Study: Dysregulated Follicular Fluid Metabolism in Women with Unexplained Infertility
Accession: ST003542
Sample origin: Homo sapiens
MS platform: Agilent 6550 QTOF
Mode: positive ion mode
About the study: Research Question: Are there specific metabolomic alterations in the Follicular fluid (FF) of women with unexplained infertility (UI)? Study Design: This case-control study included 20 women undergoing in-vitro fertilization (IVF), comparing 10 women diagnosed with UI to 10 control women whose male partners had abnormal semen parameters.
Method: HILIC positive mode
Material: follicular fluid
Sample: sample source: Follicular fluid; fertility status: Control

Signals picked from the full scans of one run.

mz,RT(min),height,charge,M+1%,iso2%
340.1533,6.67,4.2e3,-,-,-
261.0851,6.67,4.0e3,-,-,-
367.2325,6.67,4.0e3,-,-,-
310.1689,6.67,4.0e3,-,-,-
595.3559,6.67,3.8e3,-,-,-
508.2398,6.67,3.6e3,-,-,-
156.1469,6.67,3.5e3,-,-,-
677.3601,6.67,3.4e3,-,-,-
447.1849,6.67,3.3e3,-,-,-
111.0896,6.67,2.9e3,-,-,-
960.6675,6.67,2.5e3,-,-,-
170.1246,6.67,2.4e3,-,-,-
376.2256,6.67,2.3e3,-,-,-
600.7950,6.72,5.0e3,-,-,-
406.1518,6.72,4.9e3,-,-,-
695.3714,6.72,4.6e3,-,-,-
158.1261,6.72,4.5e3,-,-,-
154.1315,6.72,4.3e3,-,-,-
244.8937,6.72,3.8e3,-,-,-
171.1113,6.72,3.8e3,-,-,-
275.1607,6.72,3.3e3,-,-,-
312.1969,6.72,3.0e3,-,-,-
224.1269,6.78,7.9e3,-,-,-
152.1165,6.78,7.1e3,-,-,-
242.1252,6.78,2.4e3,-,-,-
175.0881,6.84,7.6e3,-,-,-
134.0739,6.84,6.4e3,-,-,-
144.9799,6.84,5.6e3,-,-,-
215.1365,6.84,4.9e3,-,-,-
172.1308,6.84,4.3e3,-,-,-
245.1568,6.84,4.2e3,-,-,-
201.0997,6.84,3.5e3,-,-,-
250.9848,6.84,3.4e3,-,-,-
103.9540,6.84,3.3e3,-,-,-
316.1334,6.91,5.6e3,-,-,-
124.0386,6.91,4.4e3,-,-,-
243.2844,6.91,1.8e3,-,-,-
138.1260,6.91,1.8e3,-,-,-
398.8351,6.96,2.3e3,-,-,-
518.7948,6.96,2.2e3,-,-,-
